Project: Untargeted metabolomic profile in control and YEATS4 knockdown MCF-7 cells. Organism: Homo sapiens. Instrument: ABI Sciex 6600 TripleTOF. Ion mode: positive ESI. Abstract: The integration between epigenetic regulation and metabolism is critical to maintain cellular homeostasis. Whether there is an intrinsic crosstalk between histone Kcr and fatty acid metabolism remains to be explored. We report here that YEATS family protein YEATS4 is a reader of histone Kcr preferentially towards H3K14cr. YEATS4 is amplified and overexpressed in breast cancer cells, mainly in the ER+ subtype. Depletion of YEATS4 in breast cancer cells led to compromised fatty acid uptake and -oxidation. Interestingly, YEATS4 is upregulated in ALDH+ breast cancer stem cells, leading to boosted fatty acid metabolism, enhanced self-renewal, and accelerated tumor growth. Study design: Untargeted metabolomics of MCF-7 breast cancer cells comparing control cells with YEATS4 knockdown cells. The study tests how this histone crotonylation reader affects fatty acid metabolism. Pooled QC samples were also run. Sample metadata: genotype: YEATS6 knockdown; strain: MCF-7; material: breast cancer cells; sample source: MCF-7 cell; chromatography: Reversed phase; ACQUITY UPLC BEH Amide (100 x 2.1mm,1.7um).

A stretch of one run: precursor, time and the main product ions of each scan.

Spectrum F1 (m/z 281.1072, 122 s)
(57.071, 336)
(70.029, 112)
(88.024, 831)
(91.060, 112)
(95.091, 112)
(101.001, 112)
(102.059, 112)
(102.971, 224)
(109.104, 224)
(113.117, 112)
(117.061, 112)
(120.086, 999)
(123.085, 336)
(132.087, 224)
(136.069, 802)
(149.024, 448)
(150.029, 336)
(151.035, 336)
(166.099, 336)
(178.075, 224)
(181.091, 224)
(265.030, 224)

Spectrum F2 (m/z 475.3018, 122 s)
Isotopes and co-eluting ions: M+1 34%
(67.058, 333)
(71.029, 333)
(71.999, 333)
(81.072, 666)
(97.101, 666)
(98.982, 666)
(109.105, 333)
(111.121, 333)
(120.083, 333)
(121.089, 333)
(135.126, 333)
(136.061, 333)
(137.013, 999)
(155.014, 666)
(164.120, 333)
(177.034, 333)
(189.080, 333)
(193.041, 333)
(205.202, 333)
(211.041, 666)
(339.309, 666)
(362.144, 666)

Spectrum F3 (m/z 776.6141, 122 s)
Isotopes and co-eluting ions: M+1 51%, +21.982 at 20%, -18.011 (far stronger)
(184.082, 440)
(758.593, 79)
(776.609, 999)

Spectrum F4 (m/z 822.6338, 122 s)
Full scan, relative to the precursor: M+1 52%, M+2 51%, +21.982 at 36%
(184.082, 580)
(185.082, 42)
(681.604, 42)
(758.605, 106)
(763.505, 42)
(776.613, 863)
(777.702, 42)
(795.510, 42)
(804.617, 42)
(822.631, 999)

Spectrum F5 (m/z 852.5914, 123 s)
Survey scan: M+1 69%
(78.884, 34)
(86.100, 34)
(123.141, 34)
(124.997, 34)
(155.075, 34)
(161.011, 34)
(184.076, 548)
(185.086, 34)
(227.921, 34)
(259.708, 34)
(280.216, 34)
(287.054, 34)
(306.070, 34)
(413.971, 34)
(417.074, 34)
(463.932, 34)
(754.569, 68)
(767.592, 68)
(793.386, 68)
(793.525, 102)
(822.627, 381)
(852.595, 999)

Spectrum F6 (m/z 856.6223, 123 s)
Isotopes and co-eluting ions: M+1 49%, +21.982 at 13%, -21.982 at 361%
(86.096, 15)
(125.004, 15)
(184.078, 315)
(520.320, 15)
(572.994, 15)
(673.519, 15)
(755.588, 15)
(771.522, 15)
(796.552, 15)
(797.552, 30)
(838.573, 15)
(852.603, 57)
(856.621, 999)

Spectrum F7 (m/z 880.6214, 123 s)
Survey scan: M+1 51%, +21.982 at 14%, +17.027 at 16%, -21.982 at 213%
(62.944, 39)
(130.032, 39)
(136.161, 39)
(184.078, 195)
(185.082, 39)
(213.250, 39)
(231.853, 39)
(248.107, 39)
(307.219, 39)
(322.239, 39)
(332.092, 39)
(417.811, 39)
(468.451, 39)
(504.384, 39)
(576.380, 39)
(586.876, 39)
(589.064, 39)
(782.612, 78)
(797.540, 78)
(844.603, 78)
(856.629, 999)
(880.627, 723)

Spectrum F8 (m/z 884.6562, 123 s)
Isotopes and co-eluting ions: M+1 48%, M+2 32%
(184.080, 262)
(799.510, 8)
(825.569, 8)
(880.606, 24)
(884.665, 999)

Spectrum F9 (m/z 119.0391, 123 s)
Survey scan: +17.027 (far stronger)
(42.037, 500)
(42.906, 214)
(43.019, 749)
(46.900, 214)
(47.970, 214)
(54.078, 214)
(56.981, 214)
(57.891, 214)
(59.050, 999)
(60.045, 749)
(61.068, 214)
(62.931, 250)
(63.989, 214)
(65.020, 214)
(69.080, 214)
(69.922, 214)
(73.035, 214)
(77.045, 214)
(78.015, 250)
(79.099, 214)
(79.913, 214)
(91.061, 250)

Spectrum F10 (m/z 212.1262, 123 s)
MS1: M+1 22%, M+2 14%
(44.050, 87)
(56.966, 87)
(69.028, 87)
(70.066, 436)
(71.047, 87)
(77.041, 262)
(80.064, 87)
(89.066, 87)
(92.051, 349)
(93.056, 87)
(94.067, 349)
(109.997, 87)
(119.067, 999)
(122.062, 87)
(125.069, 629)
(128.046, 87)
(131.038, 87)
(131.963, 87)
(143.058, 87)
(153.069, 175)
(170.079, 175)
(195.099, 436)

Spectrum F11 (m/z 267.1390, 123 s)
(81.053, 169)
(86.992, 84)
(94.068, 84)
(98.992, 84)
(101.063, 84)
(108.054, 84)
(114.038, 169)
(120.043, 169)
(121.080, 169)
(122.073, 500)
(123.085, 446)
(124.094, 601)
(136.062, 520)
(137.069, 999)
(139.104, 169)
(144.053, 169)
(150.060, 169)
(151.102, 253)
(174.111, 169)
(209.141, 169)
(238.115, 169)
(239.164, 169)

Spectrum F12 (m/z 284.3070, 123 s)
(40.962, 70)
(43.019, 70)
(67.055, 70)
(69.073, 70)
(73.031, 70)
(81.072, 70)
(91.061, 70)
(95.089, 70)
(96.048, 70)
(97.105, 141)
(98.095, 70)
(105.037, 70)
(119.043, 70)
(121.095, 70)
(123.089, 70)
(136.066, 999)
(137.074, 70)
(151.100, 70)
(152.059, 141)
(210.079, 141)
(211.086, 141)
(266.297, 281)

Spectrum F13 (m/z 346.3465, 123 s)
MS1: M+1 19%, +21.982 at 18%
(42.034, 333)
(60.044, 999)
(72.079, 333)
(81.073, 333)
(85.102, 333)
(93.064, 333)
(98.989, 999)
(104.110, 333)
(107.093, 333)
(117.836, 333)
(118.056, 333)
(119.027, 333)
(136.072, 333)
(139.041, 333)
(163.078, 666)
(168.063, 333)
(181.055, 333)
(185.080, 333)
(199.058, 333)
(240.271, 999)
(266.293, 666)
(310.313, 666)

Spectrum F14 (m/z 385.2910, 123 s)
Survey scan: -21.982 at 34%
(46.025, 333)
(49.975, 333)
(57.036, 333)
(67.058, 666)
(71.076, 333)
(79.060, 333)
(82.968, 333)
(91.055, 333)
(93.069, 999)
(95.086, 333)
(101.097, 333)
(105.075, 666)
(106.092, 333)
(107.090, 999)
(117.074, 666)
(129.057, 333)
(130.055, 999)
(131.087, 333)
(136.144, 333)
(147.073, 666)
(293.189, 666)
(294.194, 666)

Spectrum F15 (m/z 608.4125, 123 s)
(67.045, 122)
(72.094, 122)
(81.868, 122)
(89.063, 738)
(92.042, 122)
(131.078, 244)
(133.090, 999)
(177.120, 488)
(184.078, 366)
(198.011, 122)
(221.153, 244)
(228.920, 122)
(230.993, 122)
(265.197, 122)
(348.961, 122)
(353.240, 122)
(371.240, 122)
(385.272, 122)
(415.267, 122)
(428.997, 122)
(455.960, 122)
(591.396, 700)

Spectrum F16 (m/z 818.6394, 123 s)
(133.087, 48)
(184.085, 999)
(591.399, 48)
(677.592, 72)
(759.468, 48)
(782.589, 48)
(800.623, 97)

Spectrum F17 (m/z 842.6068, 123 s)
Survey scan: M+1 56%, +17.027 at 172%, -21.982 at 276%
(184.085, 202)
(185.080, 50)
(189.138, 50)
(214.137, 50)
(219.770, 50)
(232.154, 50)
(253.907, 50)
(261.955, 50)
(295.359, 50)
(305.062, 50)
(361.294, 50)
(366.748, 50)
(375.882, 50)
(376.961, 50)
(415.339, 101)
(659.521, 101)
(677.588, 101)
(701.594, 763)
(759.476, 101)
(783.474, 101)
(818.625, 641)
(842.607, 999)

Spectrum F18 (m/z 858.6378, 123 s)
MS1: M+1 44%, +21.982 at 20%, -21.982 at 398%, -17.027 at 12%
(167.843, 15)
(179.820, 15)
(184.083, 478)
(185.092, 15)
(210.882, 15)
(223.252, 15)
(287.740, 15)
(298.272, 15)
(299.178, 15)
(317.657, 15)
(324.152, 15)
(340.911, 15)
(417.022, 15)
(422.932, 15)
(445.236, 15)
(451.067, 15)
(675.570, 30)
(701.590, 60)
(799.554, 45)
(820.134, 30)
(842.611, 82)
(858.637, 999)

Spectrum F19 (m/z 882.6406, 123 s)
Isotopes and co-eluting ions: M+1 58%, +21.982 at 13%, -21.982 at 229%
(184.076, 293)
(185.072, 18)
(208.897, 18)
(262.060, 18)
(266.722, 18)
(277.272, 18)
(300.372, 18)
(304.878, 18)
(320.798, 18)
(331.715, 18)
(339.304, 18)
(342.041, 18)
(363.225, 18)
(392.965, 18)
(423.686, 18)
(799.562, 35)
(823.567, 35)
(854.582, 35)
(855.996, 35)
(858.633, 382)
(864.590, 35)
(882.647, 999)

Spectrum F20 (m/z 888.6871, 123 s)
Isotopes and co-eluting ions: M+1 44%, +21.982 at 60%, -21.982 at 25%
(101.856, 19)
(109.071, 19)
(147.139, 19)
(184.081, 431)
(185.084, 19)
(196.211, 19)
(230.003, 19)
(270.839, 19)
(281.953, 19)
(357.914, 19)
(380.838, 19)
(448.200, 19)
(453.697, 19)
(469.236, 19)
(470.753, 19)
(473.302, 19)
(494.381, 19)
(536.284, 19)
(803.560, 38)
(830.603, 57)
(882.638, 232)
(888.682, 999)

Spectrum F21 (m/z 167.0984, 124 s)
(54.036, 98)
(67.058, 40)
(81.048, 999)
(94.070, 121)
(122.076, 151)
(139.104, 44)
(149.076, 40)
(150.062, 83)

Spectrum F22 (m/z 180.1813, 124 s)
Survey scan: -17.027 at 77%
(41.037, 190)
(43.031, 63)
(45.034, 570)
(46.031, 63)
(55.062, 63)
(56.051, 63)
(56.968, 63)
(57.075, 127)
(59.049, 63)
(67.058, 190)
(77.042, 190)
(79.059, 190)
(81.047, 999)
(94.068, 127)
(96.083, 127)
(97.997, 127)
(107.052, 491)
(122.076, 253)
(137.066, 127)
(139.104, 127)
(149.076, 127)
(150.060, 127)

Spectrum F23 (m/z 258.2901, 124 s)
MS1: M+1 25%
(41.042, 126)
(43.058, 126)
(44.052, 504)
(57.072, 252)
(58.069, 126)
(60.081, 252)
(61.008, 126)
(62.060, 504)
(69.069, 126)
(71.087, 126)
(73.035, 126)
(85.109, 126)
(91.063, 126)
(93.072, 252)
(98.982, 126)
(114.090, 126)
(123.039, 126)
(130.068, 126)
(137.840, 126)
(138.042, 126)
(240.278, 252)
(258.290, 999)

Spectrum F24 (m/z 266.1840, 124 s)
(119.038, 35)
(131.038, 35)
(136.066, 999)

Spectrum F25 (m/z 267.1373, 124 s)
(61.012, 67)
(73.015, 67)
(81.047, 268)
(85.068, 67)
(98.989, 201)
(100.025, 67)
(101.061, 67)
(110.072, 134)
(114.036, 67)
(119.036, 67)
(120.000, 67)
(122.073, 335)
(123.088, 201)
(124.091, 201)
(131.036, 67)
(133.038, 67)
(136.066, 999)
(137.069, 555)
(139.099, 134)
(145.065, 134)
(154.046, 134)
(209.153, 134)

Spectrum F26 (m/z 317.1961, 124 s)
(44.051, 391)
(60.049, 156)
(69.074, 156)
(72.082, 78)
(74.062, 156)
(81.045, 78)
(83.084, 78)
(85.067, 156)
(86.098, 391)
(87.093, 156)
(95.073, 78)
(102.052, 78)
(104.074, 391)
(110.075, 78)
(115.089, 391)
(119.092, 156)
(121.106, 156)
(143.093, 312)
(147.083, 999)
(153.034, 156)
(257.115, 312)
(274.112, 156)

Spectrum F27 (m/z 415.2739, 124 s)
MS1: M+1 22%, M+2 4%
(70.067, 347)
(86.099, 230)
(119.089, 33)
(134.084, 232)
(141.107, 303)
(144.068, 35)
(169.103, 999)
(185.137, 34)
(229.160, 122)
(247.173, 85)
(282.191, 102)
(300.204, 65)
(397.264, 66)

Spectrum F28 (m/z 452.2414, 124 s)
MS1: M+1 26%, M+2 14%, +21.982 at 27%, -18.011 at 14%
(70.067, 51)
(86.098, 67)
(98.063, 34)
(120.084, 999)
(132.105, 67)
(134.091, 34)
(136.061, 34)
(141.108, 84)
(146.067, 67)
(169.111, 106)
(174.066, 34)
(184.074, 34)
(185.137, 34)
(229.162, 34)
(247.182, 34)
(262.146, 34)
(279.187, 105)
(282.187, 34)
(300.200, 34)
(321.153, 34)
(415.279, 34)

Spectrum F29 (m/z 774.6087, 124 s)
(184.078, 905)
(185.078, 34)
(385.291, 34)
(756.593, 428)
(772.240, 34)
(774.605, 999)

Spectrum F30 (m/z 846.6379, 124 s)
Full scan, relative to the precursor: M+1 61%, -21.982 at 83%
(44.972, 66)
(57.941, 66)
(86.100, 66)
(184.083, 974)
(199.215, 66)
(261.839, 66)
(264.194, 66)
(369.122, 66)
(384.795, 66)
(470.024, 66)
(522.364, 66)
(530.037, 66)
(547.498, 66)
(563.713, 66)
(573.418, 66)
(640.869, 132)
(663.526, 132)
(705.624, 198)
(715.506, 132)
(756.581, 800)
(774.605, 999)
(787.479, 378)

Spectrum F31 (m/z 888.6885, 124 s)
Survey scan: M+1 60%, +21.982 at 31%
(86.095, 34)
(184.081, 445)
(713.448, 34)
(808.620, 34)
(830.636, 68)
(860.656, 999)
(888.694, 852)

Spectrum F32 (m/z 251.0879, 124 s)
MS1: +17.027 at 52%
(41.045, 46)
(47.044, 46)
(59.051, 92)
(67.024, 46)
(77.042, 92)
(85.002, 46)
(110.039, 92)
(119.045, 46)
(129.037, 46)
(136.074, 46)
(137.049, 999)
(149.031, 46)
(155.932, 39)
(161.047, 39)
(163.031, 39)
(164.940, 39)
(168.802, 39)
(196.976, 92)
(206.264, 46)
(216.077, 46)
(223.987, 138)
(224.931, 46)

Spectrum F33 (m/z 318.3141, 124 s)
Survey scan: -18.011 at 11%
(41.038, 250)
(44.055, 83)
(56.052, 167)
(57.073, 83)
(60.047, 999)
(69.071, 83)
(71.049, 83)
(72.045, 83)
(79.060, 83)
(81.072, 334)
(83.090, 167)
(85.104, 83)
(88.084, 83)
(91.058, 83)
(137.054, 167)
(144.090, 167)
(208.178, 167)
(212.245, 826)
(254.294, 167)
(256.275, 167)
(282.297, 250)
(318.315, 250)

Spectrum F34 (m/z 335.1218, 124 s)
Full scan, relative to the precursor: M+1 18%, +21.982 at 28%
(59.054, 111)
(87.026, 111)
(89.018, 111)
(91.062, 221)
(97.067, 111)
(98.024, 221)
(102.058, 111)
(109.065, 111)
(114.042, 443)
(127.154, 111)
(127.903, 111)
(133.092, 111)
(139.880, 111)
(147.081, 111)
(149.031, 111)
(149.929, 111)
(159.096, 111)
(160.048, 980)
(176.078, 999)
(189.082, 111)
(190.106, 111)
(243.258, 221)

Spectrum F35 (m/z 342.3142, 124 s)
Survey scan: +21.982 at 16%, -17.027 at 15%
(56.048, 108)
(60.046, 108)
(62.063, 108)
(73.036, 108)
(78.984, 108)
(87.047, 108)
(94.022, 108)
(97.102, 108)
(99.057, 216)
(109.104, 216)
(138.018, 108)
(139.037, 108)
(144.967, 108)
(154.834, 108)
(160.048, 108)
(168.094, 108)
(170.069, 108)
(176.130, 108)
(233.056, 108)
(243.181, 108)
(282.288, 999)
(283.271, 216)

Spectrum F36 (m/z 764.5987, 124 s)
(184.077, 317)
(185.086, 31)
(265.257, 31)
(282.285, 47)
(339.306, 78)
(623.533, 999)
(732.579, 31)
(764.607, 354)

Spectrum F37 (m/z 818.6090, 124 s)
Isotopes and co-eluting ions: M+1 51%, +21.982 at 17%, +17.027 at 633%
(184.079, 999)
(339.311, 68)
(623.536, 337)
(677.587, 173)
(759.471, 121)
(764.595, 114)
(800.626, 46)

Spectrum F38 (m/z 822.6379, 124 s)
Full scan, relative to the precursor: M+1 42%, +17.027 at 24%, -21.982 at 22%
(184.077, 690)
(185.084, 25)
(320.991, 25)
(677.583, 37)
(681.606, 25)
(763.512, 49)
(788.539, 25)
(804.595, 37)
(805.592, 25)
(818.600, 192)
(820.105, 25)
(822.642, 999)

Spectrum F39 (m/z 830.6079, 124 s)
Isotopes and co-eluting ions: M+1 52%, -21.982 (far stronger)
(86.099, 7)
(184.076, 151)
(647.524, 24)
(770.510, 7)
(771.528, 82)
(822.642, 50)
(828.044, 7)
(830.610, 999)

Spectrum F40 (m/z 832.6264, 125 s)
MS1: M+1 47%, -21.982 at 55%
(184.081, 321)
(830.610, 44)
(832.624, 999)

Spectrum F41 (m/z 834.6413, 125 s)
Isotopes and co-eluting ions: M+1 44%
(184.079, 340)
(832.624, 111)
(834.641, 999)

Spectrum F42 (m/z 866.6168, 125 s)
(184.081, 230)
(725.578, 53)
(834.637, 999)

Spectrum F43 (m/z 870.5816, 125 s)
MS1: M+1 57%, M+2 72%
(120.871, 57)
(133.105, 57)
(168.156, 57)
(184.079, 170)
(209.136, 57)
(212.907, 57)
(216.862, 57)
(230.227, 57)
(234.092, 57)
(246.798, 57)
(262.057, 57)
(271.139, 57)
(321.095, 57)
(325.897, 57)
(338.835, 57)
(687.482, 113)
(725.581, 227)
(729.615, 283)
(781.581, 113)
(811.499, 227)
(866.664, 305)
(870.579, 999)

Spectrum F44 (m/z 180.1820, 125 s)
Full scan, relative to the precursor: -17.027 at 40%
(45.035, 749)
(56.965, 500)
(57.072, 749)
(69.008, 250)
(70.046, 500)
(74.027, 250)
(77.040, 500)
(79.062, 500)
(81.076, 500)
(81.956, 250)
(82.058, 250)
(86.085, 250)
(97.996, 999)
(107.052, 749)
(112.065, 500)
(119.072, 250)
(124.080, 250)
(131.946, 250)
(136.116, 250)
(137.066, 250)
(138.051, 250)
(143.942, 250)

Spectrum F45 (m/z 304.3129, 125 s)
(58.067, 257)
(60.057, 129)
(69.077, 64)
(71.087, 64)
(74.059, 64)
(79.110, 64)
(88.071, 64)
(91.054, 689)
(97.069, 64)
(100.077, 64)
(105.058, 64)
(111.121, 129)
(115.886, 64)
(122.084, 64)
(123.108, 64)
(144.007, 64)
(146.072, 64)
(156.071, 64)
(191.140, 64)
(201.147, 64)
(212.243, 999)
(256.272, 257)

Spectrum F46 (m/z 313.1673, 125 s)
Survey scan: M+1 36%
(43.055, 37)
(48.916, 37)
(57.071, 75)
(61.013, 37)
(71.090, 37)
(81.072, 75)
(91.060, 112)
(103.062, 37)
(109.101, 37)
(120.083, 999)
(131.062, 37)
(136.069, 439)
(148.029, 37)
(149.032, 37)
(153.019, 37)
(158.024, 37)
(171.031, 37)
(185.045, 37)
(192.017, 37)
(199.157, 37)
(212.241, 37)
(217.260, 37)

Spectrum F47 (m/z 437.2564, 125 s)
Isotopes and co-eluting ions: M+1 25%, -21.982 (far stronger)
(120.083, 999)
(136.067, 500)
(158.117, 500)
(195.124, 500)
(222.065, 500)
(285.109, 500)
(290.064, 428)
(291.785, 428)
(292.364, 428)
(293.194, 500)
(294.292, 500)
(295.163, 428)
(297.842, 428)
(299.206, 428)
(300.316, 428)
(301.676, 428)
(331.167, 500)
(393.220, 500)
(405.216, 500)
(411.384, 999)
(419.225, 500)
(425.119, 500)

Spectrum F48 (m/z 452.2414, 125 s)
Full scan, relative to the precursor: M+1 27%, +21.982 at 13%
(86.096, 52)
(98.060, 35)
(104.053, 70)
(120.084, 999)
(146.067, 52)
(279.179, 108)
(437.250, 52)

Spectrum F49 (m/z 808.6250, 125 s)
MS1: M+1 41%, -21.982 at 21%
(184.081, 483)
(808.623, 999)

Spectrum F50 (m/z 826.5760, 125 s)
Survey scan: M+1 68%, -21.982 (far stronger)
(184.081, 195)
(808.615, 999)
(826.573, 66)

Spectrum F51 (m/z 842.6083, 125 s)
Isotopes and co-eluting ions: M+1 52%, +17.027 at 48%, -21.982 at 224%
(45.034, 30)
(184.079, 91)
(198.800, 30)
(203.190, 60)
(209.250, 30)
(212.985, 30)
(265.046, 30)
(330.293, 60)
(341.292, 30)
(405.717, 30)
(408.019, 30)
(415.350, 60)
(432.432, 30)
(477.672, 30)
(518.347, 30)
(538.329, 30)
(701.563, 999)
(767.501, 91)
(783.449, 121)
(826.557, 409)
(826.682, 60)
(842.618, 531)

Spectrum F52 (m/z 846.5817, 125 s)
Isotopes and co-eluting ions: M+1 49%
(68.094, 26)
(89.995, 26)
(121.131, 26)
(134.047, 26)
(162.126, 26)
(162.966, 26)
(184.077, 106)
(185.084, 26)
(236.145, 26)
(282.715, 26)
(295.103, 26)
(409.132, 26)
(418.857, 26)
(426.848, 26)
(457.134, 26)
(460.059, 26)
(701.597, 246)
(705.623, 106)
(787.506, 161)
(819.525, 53)
(842.626, 132)
(846.580, 999)

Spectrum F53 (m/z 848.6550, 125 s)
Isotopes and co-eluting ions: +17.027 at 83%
(86.099, 32)
(98.989, 16)
(104.086, 16)
(106.874, 16)
(122.020, 16)
(124.999, 16)
(156.849, 16)
(172.113, 16)
(184.083, 355)
(185.082, 16)
(213.112, 16)
(224.147, 16)
(255.189, 16)
(522.367, 32)
(705.604, 32)
(707.595, 32)
(787.494, 32)
(789.518, 32)
(799.592, 32)
(830.626, 32)
(846.576, 148)
(848.658, 999)

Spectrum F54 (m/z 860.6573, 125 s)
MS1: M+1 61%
(184.079, 522)
(262.064, 20)
(848.658, 69)
(857.998, 20)
(860.655, 999)

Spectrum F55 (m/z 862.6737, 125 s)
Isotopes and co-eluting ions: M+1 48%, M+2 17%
(184.081, 277)
(860.663, 61)
(862.672, 999)

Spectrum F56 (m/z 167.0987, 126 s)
(54.035, 38)
(67.058, 71)
(81.048, 999)
(94.068, 110)
(122.076, 179)
(139.103, 84)
(150.058, 93)

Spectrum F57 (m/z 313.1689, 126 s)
(43.020, 44)
(57.067, 44)
(67.055, 44)
(81.044, 314)
(85.100, 44)
(88.023, 44)
(94.071, 44)
(96.021, 44)
(97.064, 44)
(103.054, 44)
(120.083, 999)
(122.073, 175)
(125.098, 44)
(133.074, 44)
(136.062, 330)
(139.103, 88)
(142.041, 44)
(149.077, 44)
(150.058, 44)
(154.049, 44)
(166.097, 44)
(250.092, 131)

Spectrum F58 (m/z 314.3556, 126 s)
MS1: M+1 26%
(58.066, 89)
(79.055, 89)
(88.083, 89)
(89.057, 89)
(90.098, 89)
(103.057, 89)
(120.083, 356)
(121.084, 445)
(131.053, 89)
(136.067, 178)
(137.059, 89)
(155.037, 89)
(158.095, 89)
(167.124, 89)
(183.127, 89)
(185.114, 89)
(224.122, 89)
(241.047, 89)
(246.904, 89)
(252.134, 89)
(255.092, 89)
(314.356, 999)

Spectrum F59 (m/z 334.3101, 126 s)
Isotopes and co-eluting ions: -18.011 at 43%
(56.051, 63)
(58.069, 63)
(64.928, 63)
(68.051, 63)
(74.064, 63)
(86.065, 63)
(88.077, 63)
(88.997, 63)
(104.074, 63)
(118.088, 63)
(130.071, 63)
(132.101, 63)
(136.069, 63)
(145.080, 63)
(147.086, 125)
(166.110, 125)
(226.263, 63)
(242.260, 999)
(254.265, 63)
(286.283, 188)
(314.349, 125)
(334.308, 906)

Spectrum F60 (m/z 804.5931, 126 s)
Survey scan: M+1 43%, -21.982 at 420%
(86.099, 14)
(184.079, 418)
(745.500, 24)
(796.607, 27)
(804.591, 999)

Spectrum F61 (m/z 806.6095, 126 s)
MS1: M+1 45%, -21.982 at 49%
(184.079, 468)
(804.587, 52)
(806.602, 999)

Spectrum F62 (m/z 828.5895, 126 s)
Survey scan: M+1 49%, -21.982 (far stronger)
(184.079, 140)
(806.602, 999)
(828.586, 151)

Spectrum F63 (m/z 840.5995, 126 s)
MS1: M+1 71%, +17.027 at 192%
(74.001, 59)
(86.091, 59)
(124.999, 59)
(184.079, 584)
(185.078, 59)
(186.068, 59)
(186.183, 59)
(190.125, 59)
(262.060, 59)
(264.863, 59)
(353.231, 59)
(359.250, 59)
(415.321, 117)
(476.340, 59)
(493.059, 59)
(645.520, 117)
(699.562, 918)
(755.568, 176)
(769.539, 234)
(822.614, 117)
(826.080, 117)
(828.590, 999)
